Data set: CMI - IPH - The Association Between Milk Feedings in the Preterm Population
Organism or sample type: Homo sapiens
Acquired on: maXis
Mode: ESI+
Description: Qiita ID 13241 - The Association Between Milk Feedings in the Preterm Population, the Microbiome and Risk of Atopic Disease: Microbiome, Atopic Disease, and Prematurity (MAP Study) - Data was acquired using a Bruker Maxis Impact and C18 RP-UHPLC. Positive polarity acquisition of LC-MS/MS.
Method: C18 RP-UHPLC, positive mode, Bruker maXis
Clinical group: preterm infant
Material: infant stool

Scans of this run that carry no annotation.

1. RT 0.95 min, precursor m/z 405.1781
[
163.0756 ... 83
181.0517 ... 197
199.0643 ... 535
217.0741 ... 1000
218.0773 ... 182
227.0596 ... 139
235.0844 ... 188
245.0690 ... 655
246.0729 ... 89
263.0799 ... 236
]

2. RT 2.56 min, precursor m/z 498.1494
[
153.0546 ... 241
185.0803 ... 1000
209.0798 ... 208
283.1523 ... 204
295.1515 ... 155
337.1032 ... 417
]

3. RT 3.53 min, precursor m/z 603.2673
[
181.0493 ... 47
227.0578 ... 206
245.0688 ... 452
246.0722 ... 49
263.0797 ... 843
264.0840 ... 100
281.0894 ... 74
415.1631 ... 1000
416.1667 ... 254
433.1735 ... 65
]

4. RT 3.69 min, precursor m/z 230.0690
[
77.0388 ... 71
105.0332 ... 1000
106.0363 ... 60
149.0590 ... 436
160.9904 ... 426
165.9929 ... 87
179.0005 ... 457
184.0034 ... 99
197.0113 ... 547
215.0216 ... 573
]

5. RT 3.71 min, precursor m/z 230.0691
[
77.0391 ... 92
105.0334 ... 1000
147.9823 ... 59
149.0591 ... 378
160.9900 ... 393
165.9930 ... 82
179.0005 ... 452
184.0033 ... 77
197.0112 ... 481
215.0216 ... 513
]

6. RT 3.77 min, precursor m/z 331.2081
[
105.0329 ... 170
107.0858 ... 46
149.0595 ... 384
197.0102 ... 103
215.0630 ... 40
230.0677 ... 64
267.0529 ... 39
285.0634 ... 46
329.1944 ... 100
331.2082 ... 1000
]

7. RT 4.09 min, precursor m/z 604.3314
[
89.0604 ... 106
123.0411 ... 41
166.0886 ... 46
177.1102 ... 70
253.1303 ... 40
267.1231 ... 34
337.1022 ... 65
486.2646 ... 36
602.3196 ... 36
604.3331 ... 1000
]

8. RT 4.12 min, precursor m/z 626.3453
[
89.0602 ... 26
337.0999 ... 27
456.9875 ... 25
476.9978 ... 31
478.9908 ... 31
541.0067 ... 116
622.0255 ... 55
623.0293 ... 1000
624.0315 ... 271
626.3450 ... 257
]

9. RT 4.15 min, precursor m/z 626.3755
[
89.0596 ... 25
133.0857 ... 26
477.9824 ... 33
478.9923 ... 40
541.0063 ... 129
542.0114 ... 30
559.0173 ... 30
622.0256 ... 49
623.0289 ... 1000
624.0326 ... 284
]

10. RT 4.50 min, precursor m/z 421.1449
[
105.0330 ... 76
167.0229 ... 54
178.9997 ... 91
193.0381 ... 56
258.0987 ... 54
261.1089 ... 404
262.1094 ... 75
313.0934 ... 72
419.2371 ... 145
421.1449 ... 1000
]

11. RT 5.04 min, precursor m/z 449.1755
[
197.0095 ... 29
209.0760 ... 28
233.0762 ... 57
261.1041 ... 34
333.0909 ... 240
334.0959 ... 57
387.2070 ... 43
447.2264 ... 34
447.2806 ... 59
449.1752 ... 1000
]

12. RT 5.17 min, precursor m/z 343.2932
[
85.0265 ... 31
95.0858 ... 44
105.0323 ... 473
109.1004 ... 49
123.0423 ... 42
163.0736 ... 289
164.0757 ... 78
183.1740 ... 52
240.2308 ... 1000
241.2346 ... 135
]

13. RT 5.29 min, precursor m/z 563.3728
[
125.0960 ... 34
181.0829 ... 32
197.0769 ... 29
227.1263 ... 41
261.1057 ... 30
277.1733 ... 25
337.1039 ... 35
397.2242 ... 26
561.3336 ... 77
563.3717 ... 1000
]

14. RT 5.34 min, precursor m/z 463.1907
[
105.0332 ... 62
107.0843 ... 95
123.0392 ... 55
125.0602 ... 74
233.0756 ... 156
243.0797 ... 60
261.1090 ... 61
347.1103 ... 170
461.2424 ... 67
463.1891 ... 1000
]

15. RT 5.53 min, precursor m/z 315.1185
[
95.0843 ... 60
105.0332 ... 516
135.1160 ... 28
139.0072 ... 36
149.0587 ... 1000
149.1322 ... 39
150.0616 ... 107
157.0134 ... 46
171.1018 ... 46
229.0690 ... 30
]

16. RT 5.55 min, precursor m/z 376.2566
[
208.1418 ... 50
209.1266 ... 222
218.1264 ... 90
275.1731 ... 115
292.1993 ... 247
293.1844 ... 166
302.1837 ... 289
303.1870 ... 44
358.2447 ... 41
376.2560 ... 1000
]

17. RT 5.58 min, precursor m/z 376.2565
[
147.0429 ... 54
149.0591 ... 43
209.1264 ... 244
218.1272 ... 56
275.1742 ... 153
292.1994 ... 248
293.1835 ... 147
302.1837 ... 376
303.1857 ... 82
376.2560 ... 1000
]

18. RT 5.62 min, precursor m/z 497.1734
[
121.0613 ... 57
123.0405 ... 56
179.1009 ... 42
181.0825 ... 64
233.0769 ... 199
234.0775 ... 57
235.1289 ... 43
261.1095 ... 93
381.0915 ... 82
497.1743 ... 1000
]

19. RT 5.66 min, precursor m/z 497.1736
[
123.0419 ... 24
193.0822 ... 16
197.0130 ... 14
233.0764 ... 350
234.0803 ... 63
237.1046 ... 13
277.0660 ... 13
381.0911 ... 334
382.0961 ... 83
497.1735 ... 1000
]

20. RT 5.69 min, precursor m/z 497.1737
[
123.0396 ... 49
129.0506 ... 93
163.0719 ... 37
233.0755 ... 159
261.1083 ... 70
277.0662 ... 227
278.0689 ... 46
375.1375 ... 111
381.0894 ... 117
497.1729 ... 1000
]

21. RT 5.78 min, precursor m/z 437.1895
[
133.1006 ... 30
139.0061 ... 36
171.0292 ... 36
175.0233 ... 47
195.0954 ... 30
247.0856 ... 36
285.0607 ... 34
435.1894 ... 31
435.2664 ... 135
437.1900 ... 1000
]

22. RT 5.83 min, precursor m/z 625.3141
[
331.9516 ... 21
393.9671 ... 35
455.9832 ... 27
475.9884 ... 33
477.9844 ... 52
540.0005 ... 140
541.0035 ... 24
558.0100 ... 45
622.0231 ... 1000
623.0255 ... 253
]

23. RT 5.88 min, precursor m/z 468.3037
[
86.0965 ... 47
104.1062 ... 260
105.1081 ... 23
124.9990 ... 99
184.0715 ... 1000
185.0743 ... 85
258.1087 ... 31
285.2399 ... 50
450.2939 ... 44
468.3048 ... 126
]

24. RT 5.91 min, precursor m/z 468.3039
[
86.0959 ... 41
104.1061 ... 272
123.0379 ... 48
124.9975 ... 71
157.0135 ... 46
163.0717 ... 41
184.0711 ... 1000
185.0734 ... 89
285.2428 ... 38
468.3065 ... 100
]

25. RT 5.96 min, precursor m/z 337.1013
[
105.0326 ... 542
106.0359 ... 115
149.0578 ... 345
150.0612 ... 88
160.9893 ... 132
178.9991 ... 162
197.0096 ... 202
215.0206 ... 182
216.0243 ... 44
337.1008 ... 1000
]

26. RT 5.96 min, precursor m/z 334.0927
[
105.0325 ... 551
106.0357 ... 41
149.0580 ... 1000
150.0612 ... 88
160.9891 ... 87
178.9993 ... 101
197.0099 ... 123
215.0201 ... 130
267.0506 ... 20
]

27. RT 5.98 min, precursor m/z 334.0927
[
105.0326 ... 557
106.0360 ... 41
149.0582 ... 1000
150.0616 ... 83
160.9894 ... 72
178.9996 ... 83
197.0101 ... 103
215.0204 ... 106
]

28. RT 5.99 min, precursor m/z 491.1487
[
105.0326 ... 632
149.0581 ... 932
197.0100 ... 139
215.0206 ... 144
334.0925 ... 1000
335.0954 ... 112
371.0765 ... 224
389.0868 ... 129
475.1017 ... 458
476.1049 ... 149
]

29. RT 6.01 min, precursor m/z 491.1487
[
105.0326 ... 673
149.0581 ... 986
197.0100 ... 135
215.0207 ... 167
285.0612 ... 127
334.0920 ... 1000
371.0758 ... 210
389.0857 ... 136
475.1012 ... 467
476.1050 ... 146
]

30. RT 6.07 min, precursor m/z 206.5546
[
77.0374 ... 158
105.0327 ... 1000
147.9829 ... 120
160.9902 ... 426
165.9914 ... 106
178.9988 ... 673
180.0031 ... 56
184.0021 ... 177
197.0099 ... 699
202.0096 ... 91
]
